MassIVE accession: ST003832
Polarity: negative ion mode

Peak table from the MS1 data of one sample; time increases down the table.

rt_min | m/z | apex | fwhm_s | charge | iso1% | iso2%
9.61 | 408.060 | 2.7e5 | 18 | 1 | 10 | -
9.61 | 374.033 | 2.4e5 | 4 | - | - | -
9.61 | 406.083 | 2.0e5 | 4 | - | - | -
9.61 | 489.146 | 1.3e5 | 4 | - | - | -
9.64 | 536.128 | 3.2e5 | 12 | - | - | -
9.64 | 665.178 | 3.2e5 | 11 | - | - | -
9.64 | 321.047 | 1.9e5 | 10 | - | - | -
9.64 | 382.063 | 1.6e5 | 4 | - | - | -
9.64 | 331.050 | 1.2e5 | 4 | - | - | -
9.64 | 391.068 | 1.2e5 | 4 | - | - | -
9.64 | 254.249 | 1.2e5 | 4 | - | - | -
9.64 | 293.053 | 1.1e5 | 4 | - | - | -
9.66 | 533.116 | 4.1e4 | 16 | - | - | -
9.66 | 103.004 | 3.5e5 | 15 | - | - | -
9.66 | 130.015 | 2.1e5 | 19 | - | - | -
9.66 | 233.031 | 1.4e5 | 4 | - | - | -
9.69 | 146.039 | 5.5e5 | 6 | - | - | -
9.69 | 214.049 | 4.7e5 | 12 | - | - | -
9.69 | 190.036 | 3.6e5 | 24 | - | - | -
9.69 | 145.998 | 3.4e5 | 7 | - | - | -
9.69 | 211.002 | 2.2e5 | 7 | - | - | -
9.69 | 174.013 | 1.6e5 | 6 | - | - | -
9.69 | 322.079 | 1.5e5 | 10 | - | - | -
9.69 | 367.035 | 1.2e5 | 4 | - | - | -
9.69 | 666.182 | 1.2e5 | 10 | 1 | 16 | -
9.69 | 240.052 | 1.0e5 | 4 | - | - | -
9.69 | 441.089 | 9.1e4 | 4 | - | - | -
9.71 | 320.063 | 4.3e4 | 23 | - | - | -
9.71 | 369.058 | 5.3e5 | 48 | - | - | -
9.71 | 349.043 | 2.2e5 | 31 | - | - | -
9.71 | 218.036 | 1.7e5 | 12 | - | - | -
9.71 | 489.070 | 1.6e5 | 16 | - | - | -
9.71 | 308.082 | 1.1e5 | 16 | - | - | -
9.71 | 272.089 | 1.1e5 | 15 | - | - | -
9.71 | 438.071 | 1.0e5 | 4 | - | - | -
9.73 | 344.049 | 3.8e4 | 15 | - | - | -
9.74 | 505.145 | 4.9e5 | 9 | - | - | -
9.74 | 168.028 | 3.6e5 | 9 | - | - | -
9.74 | 193.036 | 2.9e5 | 13 | - | - | -
9.74 | 152.012 | 2.6e5 | 12 | - | - | -
9.74 | 337.042 | 2.3e5 | 25 | - | - | -
9.74 | 95.962 | 2.0e5 | 12 | - | - | -
9.74 | 245.063 | 1.8e5 | 16 | 1 | 7 | -
9.74 | 177.041 | 1.7e5 | 21 | - | - | -
9.74 | 372.039 | 1.6e5 | 16 | - | - | -
9.74 | 116.035 | 1.6e5 | 87 | - | - | -
9.74 | 238.979 | 1.4e5 | 9 | - | - | -
9.74 | 377.044 | 1.3e5 | 7 | - | - | -
9.74 | 330.116 | 1.2e5 | 7 | - | - | -
9.74 | 423.060 | 1.1e5 | 4 | - | - | -
9.74 | 369.068 | 8.8e4 | 4 | - | - | -
9.76 | 717.194 | 4.6e5 | 12 | - | - | -
9.76 | 78.959 | 4.2e5 | 9 | - | - | -
9.76 | 167.036 | 1.1e5 | 10 | - | - | -
9.76 | 315.082 | 1.0e5 | 7 | - | - | -
9.76 | 377.999 | 8.0e4 | 4 | - | - | -
9.76 | 409.100 | 7.5e4 | 51 | - | - | -
9.76 | 476.165 | 6.1e4 | 4 | - | - | -
9.79 | 121.030 | 4.4e5 | 101 | - | - | -
9.79 | 344.061 | 3.2e5 | 14 | - | - | -
9.79 | 318.053 | 2.8e5 | 19 | - | - | -
9.79 | 732.141 | 2.6e5 | 18 | - | - | -
9.79 | 265.021 | 1.3e5 | 4 | - | - | -
9.79 | 157.051 | 1.2e5 | 66 | - | - | -
9.79 | 139.004 | 1.2e5 | 13 | - | - | -
9.79 | 280.036 | 1.1e5 | 4 | - | - | -
9.79 | 228.065 | 9.9e4 | 6 | - | - | -
9.79 | 397.070 | 9.7e4 | 23 | - | - | -
9.79 | 688.216 | 8.7e4 | 8 | - | - | -
9.79 | 279.053 | 8.7e4 | 4 | - | - | -
9.79 | 258.063 | 8.6e4 | 4 | - | - | -
9.79 | 507.081 | 8.3e4 | 29 | - | - | -
9.79 | 230.987 | 7.5e4 | 9 | - | - | -
9.79 | 551.121 | 7.4e4 | 24 | - | - | -
9.79 | 232.083 | 7.1e4 | 4 | - | - | -
9.79 | 536.104 | 6.8e4 | 4 | - | - | -
9.79 | 506.149 | 6.8e4 | 10 | - | - | -
9.79 | 402.049 | 6.2e4 | 4 | - | - | -
9.79 | 317.033 | 6.2e4 | 4 | - | - | -
9.79 | 309.047 | 5.5e4 | 4 | - | - | -
9.79 | 620.177 | 5.3e4 | 4 | - | - | -
9.79 | 454.102 | 5.2e4 | 16 | - | - | -
9.81 | 219.176 | 4.1e5 | 519 | - | - | -
9.81 | 122.986 | 2.7e5 | 19 | - | - | -
9.81 | 242.080 | 2.3e5 | 9 | - | - | -
9.81 | 568.131 | 1.9e5 | 22 | - | - | -
9.81 | 142.051 | 1.8e5 | 37 | - | - | -
9.81 | 149.046 | 1.7e5 | 31 | - | - | -
9.81 | 143.108 | 1.7e5 | 84 | - | - | -
9.81 | 392.097 | 7.5e4 | 7 | - | - | -
9.81 | 338.045 | 6.7e4 | 4 | - | - | -
9.81 | 225.065 | 6.2e4 | 6 | - | - | -
9.81 | 324.066 | 4.3e4 | 21 | - | - | -
9.83 | 86.001 | 2.1e5 | 7 | - | - | -
9.83 | 80.965 | 1.5e5 | 64 | - | - | -
9.83 | 137.025 | 1.3e5 | 25 | - | - | -
9.83 | 233.031 | 1.1e5 | 11 | - | - | -
9.83 | 233.155 | 1.0e5 | 4 | - | - | -
9.83 | 556.107 | 9.3e4 | 24 | - | - | -
9.83 | 370.060 | 7.9e4 | 17 | - | - | -
9.83 | 909.220 | 7.7e4 | 7 | - | - | -
9.83 | 127.040 | 6.7e4 | 10 | - | - | -
9.83 | 262.076 | 6.5e4 | 7 | - | - | -
9.83 | 344.980 | 6.3e4 | 7 | - | - | -
9.83 | 269.249 | 5.1e4 | 4 | - | - | -
9.83 | 354.066 | 4.9e4 | 4 | - | - | -
9.83 | 444.974 | 4.7e4 | 4 | - | - | -
9.83 | 297.048 | 4.5e4 | 4 | - | - | -
9.83 | 453.089 | 4.3e4 | 7 | - | - | -
9.83 | 379.070 | 4.1e4 | 4 | - | - | -
9.85 | 533.139 | 6.1e4 | 10 | - | - | -
9.86 | 323.063 | 4.3e5 | 32 | - | - | -
9.86 | 119.035 | 4.2e5 | 51 | - | - | -
9.86 | 88.041 | 2.6e5 | 15 | - | - | -
9.86 | 265.057 | 1.5e5 | 14 | - | - | -
9.86 | 156.031 | 1.5e5 | 12 | - | - | -
9.86 | 133.014 | 1.3e5 | 12 | - | - | -
9.86 | 915.209 | 1.2e5 | 7 | - | - | -
9.86 | 362.026 | 1.0e5 | 15 | - | - | -
9.86 | 244.986 | 8.9e4 | 4 | - | - | -
9.86 | 229.036 | 8.6e4 | 12 | - | - | -
9.86 | 393.037 | 8.0e4 | 6 | - | - | -
9.86 | 363.057 | 7.7e4 | 13 | - | - | -
9.86 | 136.041 | 6.9e4 | 6 | - | - | -
9.86 | 306.057 | 6.7e4 | 25 | 1 | 11 | -
9.86 | 362.050 | 6.2e4 | 4 | - | - | -
9.86 | 315.097 | 5.9e4 | 7 | - | - | -
9.86 | 523.075 | 5.8e4 | 4 | - | - | -
9.86 | 544.966 | 5.6e4 | 3 | - | - | -
9.86 | 279.061 | 5.4e4 | 4 | - | - | -
9.86 | 312.066 | 4.5e4 | 4 | - | - | -
9.86 | 620.177 | 4.5e4 | 4 | - | - | -
9.86 | 279.073 | 4.5e4 | 4 | - | - | -
9.86 | 343.092 | 4.4e4 | 6 | - | - | -
9.86 | 301.054 | 4.4e4 | 6 | - | - | -
9.86 | 366.041 | 4.0e4 | 4 | - | - | -
9.88 | 261.062 | 1.3e5 | 15 | - | - | -
9.88 | 261.073 | 5.0e5 | 13 | - | - | -
9.88 | 175.051 | 2.0e5 | 6 | - | - | -
9.88 | 88.988 | 1.2e5 | 9 | - | - | -
9.88 | 308.063 | 9.7e4 | 5 | - | - | -
9.88 | 491.129 | 7.9e4 | 9 | - | - | -
9.88 | 220.179 | 7.8e4 | 4 | - | - | -
9.88 | 280.983 | 6.9e4 | 4 | - | - | -
9.88 | 363.983 | 6.3e4 | 10 | - | - | -
9.88 | 372.056 | 5.2e4 | 7 | - | - | -
9.88 | 335.004 | 4.4e4 | 9 | - | - | -
9.88 | 476.084 | 4.1e4 | 7 | - | - | -
9.91 | 175.090 | 4.9e5 | 7 | - | - | -
9.91 | 300.050 | 1.5e5 | 14 | - | - | -
9.91 | 360.027 | 1.3e5 | 34 | - | - | -
9.91 | 301.047 | 1.0e5 | 7 | - | - | -
9.91 | 345.029 | 5.1e4 | 25 | - | - | -
9.91 | 366.069 | 5.1e4 | 15 | - | - | -
9.91 | 264.161 | 3.9e4 | 15 | - | - | -
9.93 | 133.034 | 2.8e5 | 13 | - | - | -
9.93 | 175.007 | 1.2e5 | 6 | - | - | -
9.93 | 154.014 | 8.6e4 | 9 | - | - | -
9.93 | 122.025 | 7.3e4 | 7 | - | - | -
9.93 | 334.126 | 7.1e4 | 10 | 1 | 11 | -
9.93 | 353.038 | 7.0e4 | 7 | - | - | -
9.93 | 241.218 | 6.4e4 | 12 | - | - | -
9.93 | 244.986 | 6.2e4 | 4 | - | - | -
9.93 | 320.988 | 3.8e4 | 6 | - | - | -
9.96 | 278.999 | 1.9e5 | 33 | - | - | -
9.96 | 113.036 | 1.8e5 | 87 | - | - | -
9.96 | 355.053 | 1.5e5 | 7 | - | - | -
9.96 | 330.046 | 1.4e5 | 12 | - | - | -
9.96 | 93.035 | 1.1e5 | 18 | - | - | -
9.96 | 112.999 | 1.0e5 | 78 | - | - | -
9.96 | 211.002 | 6.1e4 | 7 | - | - | -
9.96 | 373.026 | 6.0e4 | 4 | - | - | -
9.96 | 101.061 | 5.8e4 | 9 | - | - | -
9.96 | 250.145 | 3.9e4 | 4 | - | - | -
9.98 | 116.983 | 3.5e5 | 50 | - | - | -
9.98 | 461.075 | 3.5e5 | 12 | 1 | 16 | -
9.98 | 435.079 | 3.3e5 | 16 | 1 | 17 | 13
9.98 | 550.118 | 2.8e5 | 21 | - | - | -
9.98 | 394.053 | 2.8e5 | 40 | - | - | -
9.98 | 348.075 | 1.2e5 | 9 | - | - | -
9.98 | 204.999 | 1.1e5 | 69 | - | - | -
9.98 | 369.021 | 1.1e5 | 10 | - | - | -
9.98 | 302.052 | 1.0e5 | 15 | - | - | -
9.98 | 205.036 | 9.1e4 | 16 | - | - | -
9.98 | 460.079 | 9.0e4 | 15 | - | - | -
9.98 | 566.115 | 7.8e4 | 24 | - | - | -
9.98 | 87.045 | 7.3e4 | 71 | - | - | -
9.98 | 230.987 | 7.1e4 | 12 | - | - | -
9.98 | 394.977 | 5.5e4 | 6 | - | - | -
9.98 | 425.086 | 5.4e4 | 23 | - | - | -
9.98 | 279.061 | 5.2e4 | 9 | - | - | -
9.98 | 333.028 | 4.7e4 | 4 | - | - | -
9.98 | 390.999 | 4.7e4 | 33 | - | - | -
9.98 | 572.102 | 4.5e4 | 12 | - | - | -
9.98 | 318.084 | 4.5e4 | 4 | - | - | -
9.98 | 100.988 | 4.4e4 | 7 | - | - | -
10.00 | 367.029 | 4.7e4 | 56 | - | - | -
10.01 | 199.171 | 1.6e5 | 105 | - | - | -
10.01 | 158.083 | 9.4e4 | 37 | - | - | -
10.01 | 527.106 | 8.7e4 | 12 | - | - | -
10.01 | 144.031 | 8.0e4 | 52 | - | - | -
10.01 | 102.028 | 7.2e4 | 7 | - | - | -
10.01 | 367.077 | 7.1e4 | 52 | - | - | -
10.01 | 82.030 | 6.9e4 | 9 | - | - | -
10.01 | 374.087 | 6.6e4 | 24 | - | - | -
10.01 | 220.179 | 5.4e4 | 6 | - | - | -
10.01 | 94.030 | 5.4e4 | 6 | - | - | -
10.01 | 124.041 | 5.1e4 | 15 | - | - | -
10.01 | 278.003 | 5.1e4 | 15 | - | - | -
10.03 | 278.061 | 1.8e5 | 16 | - | - | -
10.03 | 343.021 | 8.1e4 | 7 | - | - | -
10.03 | 389.035 | 1.9e5 | 17 | - | - | -
10.03 | 530.105 | 8.7e4 | 10 | - | - | -
10.03 | 114.056 | 8.2e4 | 22 | - | - | -
10.03 | 154.015 | 7.2e4 | 65 | - | - | -
10.03 | 141.031 | 5.3e4 | 10 | - | - | -
10.03 | 385.016 | 5.1e4 | 12 | - | - | -
10.03 | 393.038 | 4.9e4 | 6 | - | - | -
10.03 | 201.041 | 4.7e4 | 13 | - | - | -
10.03 | 345.045 | 4.6e4 | 15 | - | - | -
10.03 | 142.015 | 4.5e4 | 6 | - | - | -
10.03 | 546.100 | 4.1e4 | 6 | - | - | -
10.03 | 235.171 | 3.9e4 | 4 | - | - | -
10.06 | 495.080 | 1.3e5 | 15 | - | - | -
10.06 | 364.070 | 8.3e4 | 13 | - | - | -
10.06 | 380.065 | 7.8e4 | 15 | - | - | -
10.06 | 477.070 | 7.4e4 | 14 | - | - | -
10.06 | 234.026 | 7.0e4 | 9 | - | - | -
10.06 | 128.007 | 5.9e4 | 12 | - | - | -
10.06 | 355.025 | 4.1e4 | 12 | - | - | -
10.08 | 165.020 | 3.7e5 | 460 | - | - | -
10.08 | 174.966 | 3.1e5 | 6 | - | - | -
10.08 | 378.058 | 1.2e5 | 18 | 1 | 21 | -
10.08 | 382.081 | 9.2e4 | 16 | - | - | -
10.08 | 81.046 | 8.5e4 | 21 | - | - | -
10.08 | 126.020 | 6.8e4 | 10 | - | - | -
10.08 | 213.002 | 6.1e4 | 12 | - | - | -
10.08 | 447.992 | 4.6e4 | 10 | - | - | -
10.10 | 267.073 | 1.2e5 | 18 | - | - | -
10.10 | 624.041 | 5.6e4 | 12 | - | - | -
10.11 | 387.068 | 2.4e5 | 55 | - | - | -
10.11 | 78.959 | 1.5e5 | 7 | - | - | -
10.11 | 134.047 | 8.5e4 | 16 | - | - | -
10.11 | 259.023 | 8.2e4 | 12 | - | - | -
10.11 | 76.012 | 5.4e4 | 7 | - | - | -
10.11 | 159.066 | 4.7e4 | 10 | - | - | -
10.11 | 359.062 | 4.3e4 | 4 | - | - | -
10.11 | 97.030 | 4.1e4 | 7 | - | - | -
10.13 | 218.031 | 4.1e5 | 43 | - | - | -
10.13 | 249.062 | 1.3e5 | 12 | - | - | -
10.13 | 84.009 | 1.0e5 | 69 | - | - | -
10.13 | 175.003 | 8.4e4 | 7 | - | - | -
10.13 | 165.060 | 6.8e4 | 9 | - | - | -
10.13 | 453.016 | 6.3e4 | 21 | - | - | -
10.13 | 156.067 | 5.5e4 | 10 | - | - | -
10.13 | 454.572 | 5.5e4 | 14 | 2 | 42 | -
10.13 | 319.032 | 5.2e4 | 10 | - | - | -
10.15 | 388.071 | 4.8e4 | 21 | - | - | -
10.16 | 429.021 | 1.2e5 | 15 | 1 | 25 | -
10.16 | 327.034 | 1.1e5 | 23 | - | - | -
10.16 | 407.045 | 8.9e4 | 23 | - | - | -
10.16 | 190.950 | 7.7e4 | 22 | - | - | -
10.16 | 242.080 | 6.5e4 | 4 | - | - | -
10.16 | 144.067 | 6.4e4 | 13 | - | - | -
10.16 | 785.127 | 5.9e4 | 6 | - | - | -
10.16 | 220.179 | 5.9e4 | 14 | - | - | -
10.16 | 125.036 | 5.1e4 | 53 | - | - | -
10.16 | 385.089 | 4.8e4 | 28 | - | - | -
10.16 | 287.041 | 4.3e4 | 15 | - | - | -
10.16 | 123.057 | 4.3e4 | 7 | - | - | -
10.16 | 602.056 | 4.0e4 | 7 | - | - | -
10.18 | 98.025 | 2.7e5 | 96 | - | - | -
10.18 | 376.058 | 1.9e5 | 21 | - | - | -
10.18 | 131.024 | 9.9e4 | 25 | - | - | -
10.18 | 171.067 | 7.4e4 | 24 | - | - | -
10.18 | 324.026 | 4.3e4 | 15 | - | - | -
10.18 | 189.041 | 4.2e4 | 9 | - | - | -
10.21 | 191.011 | 1.7e5 | 21 | - | - | -
10.21 | 157.014 | 6.3e4 | 16 | - | - | -
10.21 | 208.047 | 4.7e4 | 7 | - | - | -
10.21 | 204.015 | 4.1e4 | 22 | - | - | -
10.23 | 406.045 | 7.6e4 | 16 | - | - | -
10.23 | 346.057 | 6.5e4 | 16 | - | - | -
10.23 | 314.042 | 6.5e4 | 6 | - | - | -
10.23 | 330.053 | 6.1e4 | 6 | - | - | -
10.23 | 135.045 | 6.1e4 | 18 | - | - | -
10.23 | 264.161 | 3.8e4 | 9 | - | - | -
10.26 | 147.035 | 8.4e4 | 15 | - | - | -
10.26 | 146.025 | 4.8e4 | 10 | - | - | -
10.26 | 323.029 | 3.7e4 | 9 | - | - | -
10.28 | 302.534 | 3.3e5 | 12 | - | - | -
10.28 | 95.980 | 1.6e5 | 106 | - | - | -
10.28 | 614.142 | 7.8e4 | 13 | - | - | -
10.28 | 805.092 | 7.3e4 | 10 | - | - | -
10.28 | 101.061 | 6.4e4 | 24 | - | - | -
10.28 | 629.058 | 6.2e4 | 15 | - | - | -
10.28 | 173.082 | 4.8e4 | 6 | - | - | -
10.28 | 94.030 | 4.6e4 | 36 | - | - | -
10.28 | 239.141 | 3.9e4 | 4 | - | - | -
10.30 | 303.033 | 3.2e5 | 11 | 2 | 46 | -
10.30 | 615.138 | 7.3e4 | 13 | 1 | 52 | -
10.30 | 390.037 | 5.3e5 | 35 | - | - | -
10.30 | 353.054 | 5.1e5 | 18 | - | - | -
10.30 | 392.053 | 5.1e5 | 55 | - | - | -
10.30 | 365.054 | 4.8e5 | 9 | 1 | 8 | -
10.30 | 335.044 | 4.5e5 | 17 | 1 | 11 | -
10.30 | 424.043 | 2.4e5 | 23 | - | - | -
10.30 | 331.049 | 2.4e5 | 12 | 1 | 12 | -
10.30 | 73.030 | 2.4e5 | 16 | - | - | -
10.30 | 395.029 | 2.4e5 | 13 | 1 | 13 | -
10.30 | 377.018 | 2.0e5 | 13 | 1 | 16 | -
10.30 | 406.032 | 1.8e5 | 27 | - | - | -
10.30 | 411.048 | 1.8e5 | 12 | 1 | 16 | -
10.30 | 381.049 | 1.7e5 | 19 | - | - | -
10.30 | 425.005 | 1.5e5 | 12 | - | - | -
10.30 | 379.033 | 1.1e5 | 21 | - | - | -
10.30 | 123.902 | 1.1e5 | 66 | - | - | -
10.30 | 275.041 | 1.0e5 | 15 | - | - | -
10.30 | 191.089 | 1.0e5 | 37 | - | - | -
10.30 | 294.994 | 9.9e4 | 27 | - | - | -
10.30 | 440.074 | 9.4e4 | 11 | - | - | -
10.30 | 610.078 | 8.5e4 | 13 | 1 | 24 | -
10.30 | 334.047 | 8.1e4 | 31 | - | - | -
10.30 | 168.991 | 7.2e4 | 7 | - | - | -
10.30 | 345.024 | 6.9e4 | 7 | - | - | -
10.30 | 348.048 | 6.5e4 | 7 | - | - | -
10.30 | 613.144 | 6.3e4 | 13 | - | - | -
10.30 | 291.054 | 6.3e4 | 4 | - | - | -
10.30 | 426.071 | 6.2e4 | 26 | - | - | -
10.30 | 303.054 | 6.0e4 | 4 | - | - | -
10.30 | 291.036 | 5.6e4 | 6 | - | - | -
10.30 | 394.033 | 5.5e4 | 14 | - | - | -
10.30 | 100.988 | 5.2e4 | 21 | - | - | -
10.30 | 440.999 | 4.5e4 | 12 | - | - | -
10.30 | 90.972 | 4.4e4 | 9 | - | - | -
10.30 | 584.125 | 4.3e4 | 18 | - | - | -
10.30 | 135.072 | 3.9e4 | 16 | - | - | -
10.32 | 364.058 | 1.1e5 | 9 | - | - | -
10.32 | 228.052 | 3.8e4 | 7 | - | - | -
10.33 | 76.970 | 2.7e5 | 384 | - | - | -
10.33 | 217.016 | 1.4e5 | 21 | - | - | -
10.33 | 191.029 | 1.3e5 | 7 | - | - | -
10.33 | 175.089 | 1.1e5 | 9 | - | - | -
10.33 | 166.044 | 1.0e5 | 22 | - | - | -
10.33 | 258.039 | 7.6e4 | 9 | - | - | -
10.33 | 820.088 | 4.9e4 | 7 | - | - | -
10.33 | 126.020 | 4.8e4 | 6 | - | - | -
10.33 | 106.023 | 4.5e4 | 7 | - | - | -
10.33 | 806.090 | 4.4e4 | 9 | - | - | -
10.33 | 179.020 | 4.2e4 | 13 | - | - | -
10.33 | 541.086 | 4.1e4 | 11 | - | - | -
10.35 | 354.058 | 6.0e4 | 15 | - | - | -
10.35 | 505.032 | 4.2e4 | 13 | - | - | -
10.35 | 443.015 | 1.7e5 | 12 | - | - | -
10.35 | 147.025 | 1.1e5 | 9 | - | - | -
10.35 | 397.044 | 9.8e4 | 10 | - | - | -
10.35 | 628.060 | 6.3e4 | 15 | - | - | -
10.35 | 313.005 | 6.0e4 | 12 | - | - | -
10.35 | 377.034 | 5.4e4 | 7 | - | - | -
10.35 | 86.033 | 5.0e4 | 19 | - | - | -
10.35 | 461.025 | 4.7e4 | 12 | - | - | -
10.35 | 630.055 | 4.6e4 | 12 | - | - | -
10.35 | 821.087 | 4.2e4 | 9 | - | - | -
10.38 | 248.974 | 2.1e5 | 82 | - | - | -
10.38 | 130.999 | 1.9e5 | 45 | - | - | -
10.38 | 755.082 | 1.4e5 | 15 | 1 | 32 | -
10.38 | 147.036 | 1.2e5 | 15 | - | - | -
10.38 | 471.027 | 1.1e5 | 25 | - | - | -
10.38 | 129.024 | 8.9e4 | 12 | - | - | -
10.38 | 127.040 | 7.3e4 | 30 | - | - | -
10.38 | 152.036 | 6.4e4 | 47 | - | - | -
10.38 | 156.031 | 4.6e4 | 9 | - | - | -
10.38 | 520.992 | 4.5e4 | 15 | 1 | 24 | -
10.38 | 201.041 | 4.5e4 | 12 | - | - | -
10.40 | 231.051 | 1.4e5 | 14 | - | - | -
10.40 | 249.027 | 7.3e4 | 12 | - | - | -
10.40 | 83.014 | 5.0e5 | 33 | - | - | -
10.40 | 291.084 | 4.0e5 | 15 | 1 | 12 | -
10.40 | 191.011 | 1.8e5 | 21 | - | - | -
10.40 | 211.035 | 1.7e5 | 27 | - | - | -
10.40 | 152.981 | 1.4e5 | 29 | - | - | -
10.40 | 129.015 | 9.5e4 | 15 | - | - | -
10.40 | 239.017 | 9.2e4 | 10 | - | - | -
10.40 | 422.076 | 6.6e4 | 11 | 1 | 11 | -
10.40 | 128.980 | 5.8e4 | 16 | - | - | -
10.40 | 208.047 | 5.1e4 | 14 | - | - | -
10.40 | 203.031 | 4.8e4 | 13 | - | - | -
10.40 | 288.976 | 4.7e4 | 16 | - | - | -
10.40 | 501.121 | 4.5e4 | 12 | - | - | -
10.40 | 369.033 | 4.5e4 | 5 | - | - | -
10.40 | 293.998 | 4.4e4 | 6 | - | - | -
10.40 | 439.014 | 4.2e4 | 15 | - | - | -
10.40 | 235.171 | 4.1e4 | 6 | - | - | -
10.43 | 71.014 | 5.5e5 | 41 | - | - | -
10.43 | 341.074 | 3.4e5 | 33 | 1 | 19 | 6
10.43 | 175.017 | 2.9e5 | 15 | - | - | -
10.43 | 147.024 | 1.3e5 | 16 | - | - | -
10.43 | 279.054 | 8.9e4 | 3 | - | - | -
10.43 | 209.020 | 7.1e4 | 27 | - | - | -
10.43 | 213.002 | 5.2e4 | 24 | - | - | -
